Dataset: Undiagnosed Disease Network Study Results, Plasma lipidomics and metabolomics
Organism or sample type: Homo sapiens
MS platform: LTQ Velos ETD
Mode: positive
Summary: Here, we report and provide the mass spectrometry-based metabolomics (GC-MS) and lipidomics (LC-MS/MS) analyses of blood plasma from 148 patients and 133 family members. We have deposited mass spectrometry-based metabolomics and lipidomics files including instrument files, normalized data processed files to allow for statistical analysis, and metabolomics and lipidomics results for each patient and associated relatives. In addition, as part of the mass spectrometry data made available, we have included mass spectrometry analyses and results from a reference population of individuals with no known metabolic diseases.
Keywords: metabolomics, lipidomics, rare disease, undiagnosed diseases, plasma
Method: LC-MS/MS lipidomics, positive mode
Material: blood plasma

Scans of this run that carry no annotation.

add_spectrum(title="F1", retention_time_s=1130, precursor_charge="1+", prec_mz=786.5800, peak_list=[(184.0732, 1000), (185.0767, 380), (186.0775, 331), (645.4844, 81), (187.0809, 55), (124.9997, 43)])

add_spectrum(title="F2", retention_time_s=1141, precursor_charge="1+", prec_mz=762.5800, peak_list=[(184.0731, 1000), (185.0767, 421), (186.0775, 415), (187.0809, 94), (124.9996, 32)])

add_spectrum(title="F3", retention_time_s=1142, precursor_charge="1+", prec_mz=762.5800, peak_list=[(184.1335, 1000), (185.0771, 462), (186.0725, 405), (187.0615, 79)])

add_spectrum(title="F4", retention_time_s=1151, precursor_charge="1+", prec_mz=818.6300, peak_list=[(184.0754, 1000), (780.7206, 112), (759.5630, 103), (760.7094, 82), (635.8021, 31)])

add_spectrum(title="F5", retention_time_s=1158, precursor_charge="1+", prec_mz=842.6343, peak_list=[(659.4997, 1000), (184.0730, 462), (146.9811, 374), (637.5171, 209), (783.4897, 116), (712.1542, 45), (155.9211, 42), (265.0536, 41), (522.2278, 41), (387.0406, 40)])

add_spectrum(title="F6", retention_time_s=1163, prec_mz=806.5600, peak_list=[(623.5003, 1000), (146.9816, 557), (747.4923, 461), (601.5181, 295), (806.5665, 244), (184.0731, 241), (465.2368, 35)])

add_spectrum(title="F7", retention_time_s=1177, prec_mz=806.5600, peak_list=[(623.5001, 1000), (146.9816, 483), (747.4920, 467), (601.5179, 274), (806.5662, 234), (184.0730, 58), (491.2524, 34)])

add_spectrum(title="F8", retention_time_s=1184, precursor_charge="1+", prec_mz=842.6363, peak_list=[(783.6792, 1000), (784.7454, 171), (782.6459, 155), (184.0977, 154), (659.6729, 31)])

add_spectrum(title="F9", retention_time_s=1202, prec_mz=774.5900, peak_list=[(184.1134, 1000), (185.0676, 193), (390.3634, 137), (385.3721, 41), (756.6509, 33)])

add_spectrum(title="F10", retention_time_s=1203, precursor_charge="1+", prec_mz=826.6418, peak_list=[(767.6581, 1000), (768.7398, 329), (808.7819, 181), (794.6223, 139), (766.7810, 128), (464.5669, 115), (462.5343, 97), (809.7123, 84), (643.6757, 78), (463.4266, 70)])

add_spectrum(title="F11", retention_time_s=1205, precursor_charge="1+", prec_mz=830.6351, peak_list=[(184.0729, 1000), (647.5644, 450), (146.9816, 214), (646.5534, 91), (771.5605, 86), (185.0774, 74), (647.4250, 69), (625.5170, 43), (124.9996, 39), (445.2654, 38)])

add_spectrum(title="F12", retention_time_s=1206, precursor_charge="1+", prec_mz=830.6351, peak_list=[(771.6891, 1000), (772.7153, 143), (647.5497, 118), (770.8255, 72), (184.0826, 47), (812.9329, 45), (790.7902, 40), (504.4020, 39)])

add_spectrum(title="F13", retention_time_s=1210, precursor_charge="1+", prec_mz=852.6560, peak_list=[(794.7099, 1000), (793.7579, 679), (711.7002, 221), (792.5120, 205), (490.5287, 135), (834.7942, 133), (835.7316, 93), (551.8232, 65), (669.7079, 65), (816.8517, 64)])

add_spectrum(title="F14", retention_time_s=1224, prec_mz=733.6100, peak_list=[(184.0729, 1000), (185.0764, 250), (186.0773, 105)])

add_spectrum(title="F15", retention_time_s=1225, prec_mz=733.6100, peak_list=[(184.0840, 1000), (185.0598, 301), (715.6711, 172), (186.0849, 152)])

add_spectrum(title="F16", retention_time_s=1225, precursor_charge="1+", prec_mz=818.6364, peak_list=[(760.6580, 1000), (184.0745, 272), (759.5670, 218), (689.9077, 67), (758.6393, 47), (677.2651, 44), (676.2881, 36), (504.2888, 34), (800.7714, 30)])

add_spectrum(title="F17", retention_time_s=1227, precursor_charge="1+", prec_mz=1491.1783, peak_list=[(943.7828, 1000), (944.7683, 823), (760.7128, 735), (761.6912, 532), (731.7286, 520), (732.7363, 354), (774.7064, 86), (775.8112, 58), (745.7009, 31)])

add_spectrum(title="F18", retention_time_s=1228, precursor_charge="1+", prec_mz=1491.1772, peak_list=[(943.7256, 1000), (760.6589, 704), (731.6580, 490), (774.6737, 90), (745.6941, 36)])

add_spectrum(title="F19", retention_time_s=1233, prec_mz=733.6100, peak_list=[(184.0729, 1000), (185.0766, 251), (186.0772, 102)])

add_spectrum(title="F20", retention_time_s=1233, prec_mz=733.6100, peak_list=[(184.0953, 1000), (185.0344, 326), (715.7298, 189), (186.1204, 126)])

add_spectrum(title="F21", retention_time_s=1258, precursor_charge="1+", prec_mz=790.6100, peak_list=[(184.0731, 1000), (185.0767, 417), (186.0774, 410), (187.0807, 86), (124.9996, 33)])

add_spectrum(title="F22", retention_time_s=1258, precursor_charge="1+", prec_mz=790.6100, peak_list=[(184.0621, 1000), (185.0485, 446), (186.0752, 393), (187.0960, 81)])

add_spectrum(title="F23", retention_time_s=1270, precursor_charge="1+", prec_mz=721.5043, peak_list=[(184.0713, 1000), (185.1735, 369), (597.7281, 309), (703.8008, 211), (596.7123, 165), (663.7726, 118), (280.3409, 113), (704.7939, 105), (661.6400, 102), (665.5708, 91)])

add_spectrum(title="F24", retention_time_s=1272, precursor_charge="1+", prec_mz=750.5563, peak_list=[(184.0731, 1000), (185.0767, 228), (146.9817, 106), (186.0776, 66), (626.5207, 50)])

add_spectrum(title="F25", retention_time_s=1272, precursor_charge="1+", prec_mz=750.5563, peak_list=[(184.0728, 1000), (625.6439, 850), (626.6541, 573), (392.3116, 208), (185.0941, 188), (663.5147, 105), (390.3257, 74), (732.6429, 73), (359.3391, 55), (364.3034, 50)])

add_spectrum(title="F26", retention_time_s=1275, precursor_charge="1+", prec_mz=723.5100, peak_list=[(664.6089, 1000), (663.6151, 626), (599.6411, 559), (625.5659, 466), (705.6356, 356), (598.5129, 214), (706.5562, 191), (184.1311, 150), (662.8616, 97), (603.5257, 84)])

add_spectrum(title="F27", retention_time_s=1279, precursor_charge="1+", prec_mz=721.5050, peak_list=[(184.0730, 1000), (185.0768, 240), (186.0774, 168)])

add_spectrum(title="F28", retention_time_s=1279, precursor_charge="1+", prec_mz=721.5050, peak_list=[(184.0642, 1000), (185.1867, 258), (186.0627, 157), (283.3354, 70), (479.4283, 51), (703.5867, 48), (597.5765, 46), (482.4947, 37), (480.4771, 37)])

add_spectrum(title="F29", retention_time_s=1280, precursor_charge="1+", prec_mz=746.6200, peak_list=[(184.0838, 1000), (605.5932, 380), (604.6605, 326), (185.0058, 97), (727.6688, 72), (728.6987, 64), (603.6345, 55)])

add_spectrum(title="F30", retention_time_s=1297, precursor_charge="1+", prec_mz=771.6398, peak_list=[(184.0506, 1000), (711.6309, 215), (753.6889, 128), (712.6531, 55), (710.7276, 34)])

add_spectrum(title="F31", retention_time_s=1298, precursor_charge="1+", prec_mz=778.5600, peak_list=[(393.3445, 1000), (392.3652, 884), (390.3649, 511), (394.3351, 356), (760.7197, 352), (386.3281, 325), (759.6847, 250), (385.3307, 205), (389.4411, 200), (387.3575, 156)])

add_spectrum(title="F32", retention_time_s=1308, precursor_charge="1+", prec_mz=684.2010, peak_list=[(341.0175, 1000), (359.0279, 952), (355.0695, 738), (221.0842, 465), (429.0882, 452), (149.0447, 339), (225.0427, 326), (285.0091, 241), (281.0505, 177), (239.0946, 172)])

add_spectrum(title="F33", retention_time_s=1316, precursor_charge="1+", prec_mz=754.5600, peak_list=[(393.3339, 1000), (392.3542, 688), (394.3270, 550), (736.7462, 462), (362.3003, 264), (735.6825, 140), (363.3013, 135), (361.3107, 130)])

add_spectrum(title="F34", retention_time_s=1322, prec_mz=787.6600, peak_list=[(184.0745, 1000), (185.0424, 194), (768.7234, 106), (769.8278, 100), (186.0510, 43)])

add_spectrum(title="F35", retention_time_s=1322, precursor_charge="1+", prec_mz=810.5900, peak_list=[(146.9819, 1000), (184.0733, 772), (627.5312, 690), (605.5505, 444), (751.5231, 225), (628.5363, 217), (606.5546, 139), (810.5985, 92), (752.5296, 78), (467.2534, 51)])

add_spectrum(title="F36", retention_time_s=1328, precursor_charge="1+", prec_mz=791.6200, peak_list=[(184.0730, 1000), (185.0766, 273), (186.0774, 149), (124.9996, 33)])

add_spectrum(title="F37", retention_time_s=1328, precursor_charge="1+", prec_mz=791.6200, peak_list=[(184.1086, 1000), (185.0405, 251), (186.0689, 104), (762.1479, 35)])

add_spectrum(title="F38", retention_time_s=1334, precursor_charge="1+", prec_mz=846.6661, peak_list=[(788.7540, 1000), (787.6971, 617), (816.4566, 268), (661.8201, 194), (184.1820, 76), (837.3422, 58), (705.6111, 56), (828.8257, 54), (786.7281, 48), (829.7575, 41)])

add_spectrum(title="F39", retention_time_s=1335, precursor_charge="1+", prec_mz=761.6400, peak_list=[(184.0560, 1000), (761.6486, 288), (185.0649, 227), (743.7657, 158), (186.1473, 68), (742.7745, 52)])

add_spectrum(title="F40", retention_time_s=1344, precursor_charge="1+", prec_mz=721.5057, peak_list=[(425.4868, 1000), (580.6198, 421), (703.7444, 283), (184.1242, 235), (661.5064, 225), (591.4193, 116), (694.8299, 106), (704.7683, 100), (597.6615, 99), (663.6996, 95)])

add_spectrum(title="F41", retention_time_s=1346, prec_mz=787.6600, peak_list=[(184.0715, 1000), (185.0796, 168), (768.8019, 108), (769.8154, 95)])

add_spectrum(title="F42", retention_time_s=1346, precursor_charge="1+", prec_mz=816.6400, peak_list=[(184.0632, 1000), (185.0365, 217), (773.5461, 108), (186.0385, 84)])

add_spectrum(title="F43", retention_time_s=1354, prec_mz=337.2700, peak_list=[(263.2805, 1000), (245.2377, 770), (319.3196, 470), (163.2007, 286), (95.0984, 254), (149.1361, 244), (109.1002, 244), (121.1443, 239), (135.1622, 227), (175.1944, 213)])

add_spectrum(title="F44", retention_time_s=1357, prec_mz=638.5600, peak_list=[(621.6407, 1000), (603.6438, 995), (620.6522, 211), (311.3706, 172), (339.3546, 157), (338.3170, 147), (340.3411, 146), (283.3256, 135), (341.3903, 125), (337.3200, 61)])

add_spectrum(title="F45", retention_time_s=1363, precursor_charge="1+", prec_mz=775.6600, peak_list=[(184.0688, 1000), (185.0382, 187), (756.7296, 165), (757.7488, 69), (186.0407, 34)])

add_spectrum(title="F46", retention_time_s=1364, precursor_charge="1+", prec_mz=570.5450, peak_list=[(225.2273, 1000), (299.3226, 941), (328.3921, 371), (496.5683, 197), (135.1570, 182), (123.1357, 134), (149.1554, 122), (553.5978, 100), (137.1483, 99), (207.2634, 94)])

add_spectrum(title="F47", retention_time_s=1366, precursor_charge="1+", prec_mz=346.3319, peak_list=[(272.3061, 1000), (254.2976, 539), (135.1066, 219), (121.1009, 193), (149.1151, 125), (95.0957, 99), (97.1149, 94), (253.3171, 92), (172.2197, 83), (81.0771, 80)])

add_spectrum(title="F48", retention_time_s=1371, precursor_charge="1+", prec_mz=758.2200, peak_list=[(184.0731, 1000), (281.0505, 878), (299.0612, 777), (149.0447, 625), (341.0173, 611), (359.0278, 584), (415.0359, 489), (221.0841, 420), (355.0694, 402), (225.0426, 311)])

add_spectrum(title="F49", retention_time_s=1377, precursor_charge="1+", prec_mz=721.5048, peak_list=[(703.6307, 1000), (661.5062, 554), (702.6743, 400), (591.3206, 357), (694.7146, 233), (597.5181, 232), (704.6723, 208), (283.2589, 193), (465.4230, 179), (677.2941, 177)])

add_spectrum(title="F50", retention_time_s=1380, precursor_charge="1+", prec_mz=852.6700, peak_list=[(184.0555, 1000), (793.7083, 746), (792.7259, 646), (185.0536, 162), (822.5662, 114), (809.6730, 92), (186.0844, 48), (668.7220, 47), (669.7482, 44)])

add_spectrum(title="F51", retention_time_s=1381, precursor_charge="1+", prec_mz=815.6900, peak_list=[(184.0731, 1000), (185.0767, 208), (186.0776, 74), (124.9996, 39)])

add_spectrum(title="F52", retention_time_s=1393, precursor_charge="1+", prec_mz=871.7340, peak_list=[(688.5789, 1000), (871.7420, 691), (812.7069, 687), (853.6500, 350), (813.7760, 141), (633.4432, 130), (811.8163, 111), (842.6342, 44), (669.6807, 42), (741.6613, 40)])

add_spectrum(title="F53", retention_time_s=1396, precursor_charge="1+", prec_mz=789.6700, peak_list=[(184.0541, 1000), (770.7258, 183), (185.0414, 157), (771.7245, 56)])

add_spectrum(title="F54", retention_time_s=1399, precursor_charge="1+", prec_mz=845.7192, peak_list=[(836.5685, 1000), (837.3380, 399), (816.0666, 391), (827.7749, 356), (630.7693, 293), (530.7472, 184), (631.8694, 184), (816.9296, 169), (529.9167, 137), (522.1920, 114)])

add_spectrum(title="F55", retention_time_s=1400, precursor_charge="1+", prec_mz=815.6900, peak_list=[(184.0879, 1000), (797.8555, 301), (185.0697, 270), (186.0724, 101)])

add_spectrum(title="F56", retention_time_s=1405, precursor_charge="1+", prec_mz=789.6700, peak_list=[(184.0541, 1000), (185.0282, 187), (770.7198, 149), (771.7105, 76)])

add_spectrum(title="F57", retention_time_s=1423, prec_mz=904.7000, peak_list=[(184.0654, 1000), (845.7728, 232), (185.0652, 198), (885.7915, 143), (886.7732, 123), (844.7867, 114), (593.5522, 75), (720.8113, 48), (592.5899, 39), (721.8691, 37)])

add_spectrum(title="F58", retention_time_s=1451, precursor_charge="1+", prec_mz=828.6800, peak_list=[(184.0521, 1000), (768.7715, 374), (799.4784, 237), (769.7407, 156), (798.5599, 72), (810.8679, 65), (767.8073, 60), (809.9909, 33)])

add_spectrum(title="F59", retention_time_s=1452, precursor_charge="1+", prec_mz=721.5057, peak_list=[(703.6968, 1000), (702.8878, 540), (661.6519, 429), (704.7941, 297), (663.6716, 261), (597.5923, 190), (591.4438, 175), (283.2221, 166), (685.7682, 143), (633.5309, 140)])

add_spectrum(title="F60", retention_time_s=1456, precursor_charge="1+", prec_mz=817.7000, peak_list=[(184.0813, 1000), (799.8677, 292), (185.0496, 268), (186.0606, 81)])

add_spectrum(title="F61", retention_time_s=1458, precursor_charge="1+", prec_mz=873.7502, peak_list=[(855.8455, 1000), (837.8206, 668), (856.8216, 626), (635.5278, 478), (690.5002, 370), (854.9658, 363), (838.7482, 256), (814.8230, 256), (864.4631, 228), (815.7698, 223)])

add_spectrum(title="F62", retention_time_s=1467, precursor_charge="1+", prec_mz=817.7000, peak_list=[(184.0682, 1000), (799.8486, 281), (185.0793, 242), (186.0579, 92), (798.9171, 35)])

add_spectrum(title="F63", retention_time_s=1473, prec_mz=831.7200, peak_list=[(184.0343, 1000), (813.8920, 315), (185.0485, 269), (186.0840, 80), (812.8579, 54)])

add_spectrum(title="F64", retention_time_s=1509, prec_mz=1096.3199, peak_list=[(1078.0027, 1000), (1035.9182, 743), (1079.1129, 412), (730.6769, 362), (1086.7908, 247), (1075.9171, 246), (1061.8929, 243), (407.3307, 198), (786.6989, 193), (824.9916, 193)])

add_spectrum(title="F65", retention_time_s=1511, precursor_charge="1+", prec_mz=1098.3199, peak_list=[(1080.9918, 1000), (1039.1943, 640), (1038.1852, 521), (1080.2390, 476), (1013.9009, 388), (1062.0540, 304), (1012.9919, 291), (1041.0337, 272), (1076.0353, 263), (1009.1570, 248)])

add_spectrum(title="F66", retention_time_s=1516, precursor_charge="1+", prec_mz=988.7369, peak_list=[(970.6340, 1000), (971.6367, 490), (558.0327, 300), (358.8129, 270), (160.9090, 263), (414.8312, 259), (139.9032, 259), (530.9963, 259), (751.6064, 253), (105.0688, 239)])

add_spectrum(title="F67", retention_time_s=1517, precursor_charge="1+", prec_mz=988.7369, peak_list=[(669.6048, 1000), (643.5923, 449), (971.8653, 315), (385.3126, 81), (359.3142, 71), (267.2352, 33), (671.5903, 33)])

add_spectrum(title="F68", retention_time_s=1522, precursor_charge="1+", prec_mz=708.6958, peak_list=[(650.7122, 1000), (690.5916, 676), (663.4091, 659), (632.7071, 557), (691.6714, 392), (648.4825, 131), (651.5308, 121), (578.4048, 82), (673.6740, 73), (652.5030, 70)])

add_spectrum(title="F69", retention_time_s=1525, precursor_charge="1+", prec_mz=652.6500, peak_list=[(634.6484, 1000), (297.2781, 345), (311.2936, 315), (298.3099, 251), (280.2988, 112), (354.3728, 112), (284.2942, 84), (309.2792, 78), (616.6386, 60), (283.2619, 56)])

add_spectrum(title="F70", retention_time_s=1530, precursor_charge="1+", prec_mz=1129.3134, peak_list=[(221.0842, 1000), (149.0447, 882), (355.0698, 836), (281.0507, 776), (225.0428, 727), (299.0612, 658), (359.0278, 622), (341.0174, 583), (285.0093, 440), (239.0947, 373)])

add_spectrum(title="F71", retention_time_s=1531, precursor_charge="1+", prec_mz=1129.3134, peak_list=[(221.0840, 1000), (355.0693, 919), (149.0446, 806), (281.0505, 783), (299.0611, 717), (225.0426, 697), (341.0172, 662), (359.0277, 620), (285.0090, 447), (356.0695, 429)])

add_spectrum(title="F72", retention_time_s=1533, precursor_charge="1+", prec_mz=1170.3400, peak_list=[(1111.8423, 1000), (1152.1217, 908), (1152.8181, 583), (1110.1877, 573), (832.6470, 564), (951.0982, 485), (1133.8800, 463), (944.9842, 431), (862.8013, 404), (881.7761, 403)])

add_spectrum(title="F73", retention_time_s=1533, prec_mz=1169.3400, peak_list=[(1151.8954, 1000), (1151.1158, 841), (1109.1434, 630), (1133.9152, 440), (802.1191, 389), (1110.0028, 351), (1159.8701, 347), (967.0944, 272), (1037.8961, 269), (1110.8484, 257)])

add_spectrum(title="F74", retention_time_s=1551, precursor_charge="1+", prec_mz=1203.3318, peak_list=[(221.0841, 1000), (149.0446, 850), (281.0504, 817), (225.0427, 750), (299.0611, 693), (355.0698, 631), (341.0173, 619), (359.0273, 549), (285.0090, 420), (239.0944, 394)])

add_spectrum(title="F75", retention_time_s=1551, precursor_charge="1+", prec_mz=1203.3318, peak_list=[(221.0840, 1000), (281.0503, 876), (149.0447, 819), (355.0693, 721), (299.0612, 698), (225.0426, 686), (359.0276, 668), (341.0173, 661), (285.0089, 446), (239.0946, 333)])

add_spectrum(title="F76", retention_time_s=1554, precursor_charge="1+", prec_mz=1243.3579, peak_list=[(1226.2316, 1000), (988.0624, 865), (1227.3033, 861), (1199.7247, 696), (651.5311, 518), (1198.5464, 513), (1156.6112, 481), (1184.6135, 472), (1159.0806, 471), (1106.6504, 419)])

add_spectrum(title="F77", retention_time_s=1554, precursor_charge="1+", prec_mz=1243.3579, peak_list=[(1225.2521, 1000), (1226.1447, 524), (346.0075, 248), (1208.1023, 241), (1129.9548, 208), (1111.1744, 201), (1183.3719, 188), (959.2375, 182), (1028.7864, 172), (929.7791, 151)])

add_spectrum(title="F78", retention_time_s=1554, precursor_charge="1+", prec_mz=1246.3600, peak_list=[(1228.1774, 1000), (625.5895, 220), (835.8016, 208), (1120.3989, 206), (1003.6810, 194), (556.6642, 172), (1199.0499, 164), (487.7907, 161), (927.0189, 160), (724.0606, 154)])

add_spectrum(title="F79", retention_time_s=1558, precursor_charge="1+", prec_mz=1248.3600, peak_list=[(1230.1257, 1000), (1188.3396, 820), (1230.8538, 609), (897.9592, 393), (1204.3760, 386), (1231.5436, 334), (1190.2399, 243), (1240.0632, 243), (1210.9089, 204), (567.4703, 198)])

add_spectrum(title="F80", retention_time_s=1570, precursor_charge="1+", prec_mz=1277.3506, peak_list=[(221.0840, 1000), (149.0446, 915), (225.0426, 808), (281.0503, 744), (299.0614, 722), (355.0691, 645), (341.0167, 501), (285.0087, 482), (359.0274, 463), (239.0946, 348)])

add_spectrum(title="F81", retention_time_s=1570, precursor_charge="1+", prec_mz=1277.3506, peak_list=[(221.0841, 1000), (225.0426, 933), (281.0507, 879), (149.0447, 846), (355.0695, 843), (299.0612, 789), (359.0277, 620), (341.0174, 565), (285.0089, 503), (239.0947, 399)])

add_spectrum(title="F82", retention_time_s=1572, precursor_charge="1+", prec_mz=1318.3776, peak_list=[(1301.0468, 1000), (729.6946, 577), (1258.3059, 520), (978.4034, 415), (959.9650, 322), (792.7729, 312), (1198.3561, 305), (997.8926, 287), (848.0266, 246), (970.1495, 236)])

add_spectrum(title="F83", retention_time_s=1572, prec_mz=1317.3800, peak_list=[(1299.3911, 1000), (1300.1985, 502), (1172.7241, 261), (1303.2150, 216), (1243.3464, 211), (1118.4304, 199), (1050.4515, 198), (1045.8644, 196), (1259.3057, 196), (987.3668, 178)])

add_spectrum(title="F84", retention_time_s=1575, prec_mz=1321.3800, peak_list=[(1303.2443, 1000), (1261.4801, 840), (1142.2502, 380), (1262.2828, 348), (1019.6693, 321), (1172.1691, 292), (932.5884, 258), (1286.1459, 243), (1249.5071, 242), (423.2822, 228)])

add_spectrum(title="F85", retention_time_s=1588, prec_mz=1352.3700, peak_list=[(429.1285, 1000), (355.0853, 855), (430.1324, 447), (341.0229, 409), (356.0563, 403), (503.1475, 394), (431.0925, 306), (504.1606, 252), (281.0178, 244), (357.0602, 196)])

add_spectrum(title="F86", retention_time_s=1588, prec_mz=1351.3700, peak_list=[(429.1128, 1000), (355.0690, 934), (430.1105, 534), (503.0780, 394), (356.0239, 344), (340.9982, 291), (504.1208, 288), (281.0472, 276), (325.0578, 131), (359.1483, 98)])

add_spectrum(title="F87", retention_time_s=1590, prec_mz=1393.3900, peak_list=[(1263.3427, 1000), (1371.2592, 984), (1376.1925, 965), (1328.5087, 908), (1375.2733, 895), (1305.1030, 811), (775.6053, 754), (1273.1991, 727), (755.7769, 690), (1193.4216, 617)])

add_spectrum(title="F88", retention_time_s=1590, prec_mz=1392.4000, peak_list=[(1375.1353, 1000), (1331.9001, 579), (1347.1217, 552), (1262.3213, 537), (1157.7050, 492), (655.8124, 459), (1263.0757, 457), (1335.0389, 456), (1014.1742, 445), (1136.2164, 444)])

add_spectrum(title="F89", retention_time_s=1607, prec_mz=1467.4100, peak_list=[(1407.5654, 1000), (1450.4777, 801), (847.5798, 668), (1409.3959, 587), (381.6952, 574), (1055.4396, 546), (395.3866, 506), (1446.6228, 482), (1321.2903, 443), (1413.3636, 377)])

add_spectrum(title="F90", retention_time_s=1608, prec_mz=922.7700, peak_list=[(602.6458, 1000), (904.9210, 812), (601.7341, 517), (905.8460, 443), (603.5800, 317), (622.6543, 214), (600.7609, 187), (624.6344, 181), (623.6317, 131), (599.7669, 92)])

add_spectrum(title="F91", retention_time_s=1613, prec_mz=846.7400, peak_list=[(829.8971, 1000), (603.6343, 292), (601.6234, 250), (549.5851, 208), (602.6234, 194), (547.5736, 161), (548.5792, 159), (600.6384, 158), (551.6096, 145), (550.6045, 144)])

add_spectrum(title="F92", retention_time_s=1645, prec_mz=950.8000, peak_list=[(604.6508, 1000), (603.8212, 621), (932.9775, 312), (605.4612, 270), (650.6599, 260), (933.8743, 153), (649.7097, 107), (651.5987, 81), (602.1047, 30)])

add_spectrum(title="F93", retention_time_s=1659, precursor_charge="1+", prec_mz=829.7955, peak_list=[(570.7276, 1000), (523.6226, 417), (570.1110, 105), (812.9205, 62)])

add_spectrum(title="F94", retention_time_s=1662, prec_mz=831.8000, peak_list=[(572.6172, 1000), (571.6352, 876), (524.5594, 343), (525.5359, 312), (570.6793, 265), (523.5397, 137), (814.8843, 130), (575.5665, 71), (603.5903, 69), (813.8615, 38)])

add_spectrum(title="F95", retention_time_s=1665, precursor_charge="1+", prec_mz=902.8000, peak_list=[(602.6843, 1000), (603.5895, 573), (884.9905, 560), (604.5718, 423), (601.7787, 414), (885.9197, 407), (605.5587, 160), (866.9141, 57), (867.8852, 48)])

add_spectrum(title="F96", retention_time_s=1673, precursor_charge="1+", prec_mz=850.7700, peak_list=[(577.5790, 1000), (576.5882, 724), (553.5558, 716), (552.5458, 689), (551.5479, 356), (575.5526, 242), (579.5704, 135), (550.5851, 111), (833.8461, 111), (578.5869, 102)])

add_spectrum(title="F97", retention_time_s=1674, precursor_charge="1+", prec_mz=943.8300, peak_list=[(661.7072, 1000), (925.9529, 886), (673.6661, 616), (883.8250, 565), (659.7004, 540), (627.5723, 494), (614.7784, 422), (613.6728, 405), (647.6108, 293), (925.1621, 255)])

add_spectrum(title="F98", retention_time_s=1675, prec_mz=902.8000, peak_list=[(885.9097, 1000), (602.6384, 742), (603.6010, 683), (884.9202, 440), (604.5936, 415), (601.6083, 402), (605.6186, 322), (600.5925, 149), (867.8839, 124), (599.5820, 60)])

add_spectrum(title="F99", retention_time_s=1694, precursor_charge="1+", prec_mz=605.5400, peak_list=[(605.5430, 1000), (265.3292, 314), (266.3099, 263), (530.6368, 82), (340.4021, 68), (322.3640, 64), (339.4193, 56), (321.3862, 48), (548.6470, 22), (267.3235, 17)])

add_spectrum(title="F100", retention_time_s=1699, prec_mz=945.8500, peak_list=[(927.9120, 1000), (929.0029, 668), (663.5970, 500), (675.7851, 420), (661.7424, 365), (885.5926, 359), (927.1337, 333), (909.8146, 316), (577.6109, 305), (773.5316, 283)])

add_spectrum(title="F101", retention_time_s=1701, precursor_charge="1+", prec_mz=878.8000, peak_list=[(578.5796, 1000), (579.5630, 908), (605.5872, 615), (604.6010, 585), (577.5952, 324), (861.8731, 281), (603.5950, 167), (580.5608, 60), (581.5573, 59), (576.5433, 47)])

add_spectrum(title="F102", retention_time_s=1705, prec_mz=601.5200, peak_list=[(319.2757, 1000), (265.2742, 591), (545.5443, 513), (263.2555, 502), (339.3151, 427), (527.5144, 404), (337.3253, 235), (583.4714, 198), (245.2332, 195), (509.5403, 169)])

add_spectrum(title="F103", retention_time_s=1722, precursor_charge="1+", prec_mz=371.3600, peak_list=[(244.2455, 1000), (371.3605, 940), (260.2732, 594), (258.2629, 563), (288.2728, 490), (216.2056, 451), (243.2394, 441), (245.2355, 432), (274.2805, 425), (259.2755, 411)])

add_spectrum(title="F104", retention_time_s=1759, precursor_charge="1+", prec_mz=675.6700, peak_list=[(306.2379, 1000), (305.2205, 909), (307.2254, 319), (369.3646, 35)])

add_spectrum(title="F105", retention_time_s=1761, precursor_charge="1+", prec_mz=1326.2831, peak_list=[(1238.7513, 1000), (1307.3773, 833), (1045.7992, 822), (1192.3547, 767), (1262.9529, 765), (1194.4153, 736), (674.7962, 709), (1057.9802, 627), (635.8026, 626), (641.7213, 612)])

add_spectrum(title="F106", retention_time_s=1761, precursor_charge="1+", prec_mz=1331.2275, peak_list=[(1313.2396, 1000), (1314.2090, 970), (1279.3607, 732), (1285.4526, 669), (1272.0367, 466), (1268.1416, 432), (673.4978, 431), (1245.5880, 406), (1223.7040, 355), (834.7770, 300)])

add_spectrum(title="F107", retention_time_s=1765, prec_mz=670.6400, peak_list=[(652.6355, 1000), (653.5867, 416), (303.2434, 366), (369.4174, 348), (312.3871, 326), (311.3751, 303), (611.4138, 243), (612.5174, 233), (284.3375, 170), (634.5352, 154)])

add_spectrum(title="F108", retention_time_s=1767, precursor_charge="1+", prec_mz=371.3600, peak_list=[(244.2767, 1000), (258.3026, 715), (260.3110, 630), (288.3169, 555), (274.3261, 502), (259.3056, 486), (216.2384, 448), (161.1757, 430), (204.2261, 403), (162.1946, 399)])

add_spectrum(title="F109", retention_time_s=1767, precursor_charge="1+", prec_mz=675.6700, peak_list=[(305.2676, 1000), (306.2443, 980), (307.2316, 216), (370.3823, 41)])

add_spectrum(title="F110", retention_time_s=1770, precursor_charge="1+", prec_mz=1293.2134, peak_list=[(1276.3311, 1000), (1042.1112, 977), (1234.4492, 417), (1060.1292, 357), (1041.4250, 331), (1194.3542, 294), (1277.1200, 279), (1082.0267, 275), (1237.9926, 262), (1239.0323, 208)])

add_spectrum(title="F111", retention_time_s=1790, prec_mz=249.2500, peak_list=[(132.1396, 1000), (118.1390, 285), (231.1287, 104)])

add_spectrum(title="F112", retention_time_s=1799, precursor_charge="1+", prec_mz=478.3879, peak_list=[(478.3849, 1000), (461.3104, 642), (460.3985, 612), (418.2848, 240), (443.2668, 216), (419.2212, 202), (421.1895, 183), (420.2976, 130), (393.1108, 101), (442.2469, 88)])

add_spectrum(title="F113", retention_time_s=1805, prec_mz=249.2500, peak_list=[(132.1624, 1000), (118.1260, 292), (231.1984, 101)])

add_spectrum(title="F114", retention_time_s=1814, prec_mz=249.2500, peak_list=[(132.1597, 1000), (118.1608, 289), (231.1271, 102)])

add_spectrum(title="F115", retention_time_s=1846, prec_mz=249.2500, peak_list=[(132.1370, 1000), (118.1475, 287), (231.1628, 101)])

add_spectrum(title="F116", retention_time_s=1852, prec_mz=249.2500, peak_list=[(132.1246, 1000), (118.1269, 276), (231.2522, 101)])

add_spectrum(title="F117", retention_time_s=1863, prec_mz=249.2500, peak_list=[(132.1138, 1000), (118.1496, 282), (231.1566, 103)])

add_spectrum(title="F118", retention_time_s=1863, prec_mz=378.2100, peak_list=[(360.2646, 1000), (360.2376, 996), (319.1758, 851), (123.0808, 748), (230.1207, 572), (281.1406, 566), (92.9273, 545), (133.0610, 539), (320.1488, 505), (332.2446, 476)])
